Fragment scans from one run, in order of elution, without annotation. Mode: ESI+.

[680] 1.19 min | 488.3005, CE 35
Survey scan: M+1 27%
{"mz_array": [74.0969, 119.0860, 314.2785], "intensity_array": [100, 3, 2]}

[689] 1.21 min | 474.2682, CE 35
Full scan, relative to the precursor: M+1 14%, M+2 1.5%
{"mz_array": [59.0608, 60.0577, 60.0641], "intensity_array": [100, 3, 7]}

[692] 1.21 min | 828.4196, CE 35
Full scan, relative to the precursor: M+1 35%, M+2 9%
{"mz_array": [279.9994, 414.2168, 453.1680], "intensity_array": [4, 100, 2]}

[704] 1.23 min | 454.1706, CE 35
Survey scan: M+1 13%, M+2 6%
{"mz_array": [453.1690, 454.1725], "intensity_array": [17, 100]}

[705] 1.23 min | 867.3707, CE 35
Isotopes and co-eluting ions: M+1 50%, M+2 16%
{"mz_array": [453.1690], "intensity_array": [100]}

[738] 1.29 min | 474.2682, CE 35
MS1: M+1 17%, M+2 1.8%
{"mz_array": [59.0608, 60.0578, 60.0641], "intensity_array": [100, 2, 7]}

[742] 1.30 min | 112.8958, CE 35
{"mz_array": [52.3629, 55.1580, 58.3794, 61.0257, 68.5205, 68.8096, 71.6140, 74.6370, 88.7191, 89.7451, 92.2808, 98.0646, 102.8360], "intensity_array": [66, 78, 78, 84, 100, 80, 80, 84, 78, 69, 100, 74, 81]}

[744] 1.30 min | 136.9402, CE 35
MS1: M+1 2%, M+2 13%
{"mz_array": [59.9950, 75.9939, 76.9433, 81.0700, 91.0545, 98.9122, 121.0287], "intensity_array": [49, 47, 45, 100, 91, 56, 52]}

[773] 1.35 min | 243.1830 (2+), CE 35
{"mz_array": [62.0604, 81.0703, 84.0812, 95.0859, 102.0919, 103.0950, 123.1173, 124.1207, 128.1075, 243.1837, 302.1972, 303.2004, 424.3076], "intensity_array": [13, 17, 9, 3, 100, 3, 29, 2, 4, 41, 34, 4, 6]}

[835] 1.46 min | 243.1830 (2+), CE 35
{"mz_array": [54.7804, 62.0603, 69.8460, 72.4679, 76.3852, 81.0701, 84.0810, 90.7056, 93.6884, 95.4778, 102.0918, 104.5824, 118.5961, 119.8408, 123.1173, 123.1215, 140.6370, 149.9814, 155.5893, 222.2956, 230.4538, 243.1838, 270.2620, 302.1968, 335.0610, 353.9234, 424.3069], "intensity_array": [5, 14, 5, 6, 5, 19, 12, 5, 4, 6, 100, 5, 5, 5, 38, 8, 7, 6, 6, 5, 6, 49, 5, 30, 5, 6, 5]}

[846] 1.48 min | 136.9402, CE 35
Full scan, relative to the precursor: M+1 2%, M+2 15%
{"mz_array": [79.9317, 81.0702], "intensity_array": [45, 100]}

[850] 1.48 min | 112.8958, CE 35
{"mz_array": [71.7133, 75.3890, 78.2400, 91.1396, 109.3390, 112.8962], "intensity_array": [19, 21, 19, 20, 23, 100]}

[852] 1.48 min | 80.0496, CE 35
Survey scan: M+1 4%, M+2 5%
{"mz_array": [53.0389, 80.0499], "intensity_array": [8, 100]}

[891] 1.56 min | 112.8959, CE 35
{"mz_array": [51.9638, 65.0056, 73.0645, 78.9158, 112.8963], "intensity_array": [15, 13, 15, 18, 100]}

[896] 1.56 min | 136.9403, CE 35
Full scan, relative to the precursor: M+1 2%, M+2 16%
{"mz_array": [51.0645, 53.0793, 69.0144, 81.0703, 107.9454, 119.0357], "intensity_array": [59, 61, 55, 100, 70, 87]}

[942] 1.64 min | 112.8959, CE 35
{"mz_array": [50.8876, 60.4165, 73.2350, 74.2318, 78.4215, 85.2739, 112.8962], "intensity_array": [18, 16, 20, 15, 17, 17, 100]}

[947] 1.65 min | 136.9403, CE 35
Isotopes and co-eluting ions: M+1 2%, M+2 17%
{"mz_array": [63.0925, 67.0080, 75.0730, 81.0702, 95.0858, 102.9801, 119.0357, 132.1121], "intensity_array": [57, 50, 61, 100, 74, 56, 82, 56]}

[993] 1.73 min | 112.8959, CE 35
{"mz_array": [50.5693, 65.5839, 102.6700, 106.3908, 112.8960], "intensity_array": [21, 23, 22, 21, 100]}

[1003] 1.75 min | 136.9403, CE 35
{"mz_array": [52.0059, 68.9751, 81.0702, 119.0359, 131.8800], "intensity_array": [62, 59, 93, 100, 58]}

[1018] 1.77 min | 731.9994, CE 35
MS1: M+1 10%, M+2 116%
{"mz_array": [55.9899, 79.9900, 91.9668, 93.9639, 108.9934, 109.9774, 110.9905, 126.0201, 177.2089, 197.9734, 199.9706, 201.9677, 250.9767, 252.9737, 254.9708, 303.9800, 305.9772, 307.9740, 356.9833, 358.9806, 360.9778, 513.3669], "intensity_array": [4, 2, 67, 14, 100, 6, 18, 14, 2, 43, 32, 3, 15, 13, 5, 49, 71, 14, 26, 65, 23, 2]}

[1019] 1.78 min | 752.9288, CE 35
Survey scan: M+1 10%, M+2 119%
{"mz_array": [112.8962, 114.8934, 129.9228, 131.1225, 131.9198, 218.9026, 220.9003, 271.9068, 273.9032, 295.3081, 324.9100, 326.9064, 328.9038, 342.9742, 371.1090, 377.9129, 379.9106, 381.9074, 454.7120], "intensity_array": [70, 16, 100, 7, 21, 74, 50, 15, 31, 7, 43, 60, 25, 7, 7, 39, 62, 23, 7]}

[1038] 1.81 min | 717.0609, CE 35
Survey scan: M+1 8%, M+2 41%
{"mz_array": [71.0374, 73.0345, 88.0640, 90.0611, 105.0905, 107.0877, 124.0407, 126.0377, 177.0441, 179.0410, 181.0381, 183.0349, 196.0674, 198.0646, 232.0447, 234.0413, 236.0380, 283.0501, 285.0478, 287.0450, 289.0421, 291.0392, 338.0514, 340.0485, 342.0455, 344.0420, 393.0524, 395.0483, 485.2293, 575.5067, 576.5090, 613.2603], "intensity_array": [10, 8, 33, 26, 5, 4, 3, 4, 28, 74, 41, 4, 5, 4, 8, 10, 3, 9, 60, 100, 53, 9, 17, 36, 33, 9, 3, 5, 2, 7, 5, 2]}

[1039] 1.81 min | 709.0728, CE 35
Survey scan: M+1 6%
{"mz_array": [71.0374, 88.0640, 90.0610, 105.0906, 124.0408, 177.0440, 179.0411, 194.0709, 196.0676, 230.0477, 232.0444, 283.0509, 285.0480, 336.0544, 338.0513, 389.0591, 391.0543], "intensity_array": [14, 44, 2, 4, 2, 83, 24, 5, 2, 10, 6, 100, 64, 33, 28, 3, 5]}

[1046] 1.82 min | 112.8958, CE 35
{"mz_array": [53.2631, 58.6731, 62.4219, 68.6841, 75.6251, 88.5579, 101.4630, 102.0649, 108.5656, 112.8959], "intensity_array": [30, 37, 31, 29, 34, 31, 32, 31, 33, 100]}

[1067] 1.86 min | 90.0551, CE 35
{"mz_array": [52.5166, 56.5384, 62.2953, 65.5144, 75.1687, 76.6562, 90.0553], "intensity_array": [58, 68, 68, 60, 66, 77, 100]}

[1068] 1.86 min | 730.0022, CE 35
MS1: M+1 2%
{"mz_array": [55.9900, 91.9668, 93.9639, 108.9934, 109.9773, 110.9905, 126.0197, 132.9931, 197.9734, 199.9705, 218.9224, 239.1354, 250.9769, 252.9746, 303.9803, 305.9774, 337.7532, 356.9839, 358.9807, 376.9726, 397.9671, 621.3307], "intensity_array": [4, 55, 3, 100, 6, 6, 8, 3, 53, 13, 3, 3, 14, 8, 75, 41, 3, 53, 45, 3, 3, 3]}

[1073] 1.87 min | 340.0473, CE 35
{"mz_array": [79.9939, 85.9943, 149.9760, 149.9952, 166.0726], "intensity_array": [34, 40, 35, 50, 100]}

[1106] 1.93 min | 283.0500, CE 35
{"mz_array": [69.1652, 81.2747, 94.6806, 96.0670, 109.5499, 126.8223, 173.5467, 209.9060, 215.4587, 244.7314], "intensity_array": [52, 56, 64, 46, 52, 52, 100, 58, 59, 61]}

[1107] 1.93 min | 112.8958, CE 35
{"mz_array": [70.0289, 112.8961], "intensity_array": [71, 100]}

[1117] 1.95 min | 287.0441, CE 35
{"mz_array": [62.0072, 136.9732, 249.3024], "intensity_array": [96, 78, 100]}

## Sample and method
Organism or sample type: Vibrio cholerae
Acquired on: Thermo Fusion Orbitrap
Strain: N16961 background
Method: hilic pos
Material: bacterial cells
Data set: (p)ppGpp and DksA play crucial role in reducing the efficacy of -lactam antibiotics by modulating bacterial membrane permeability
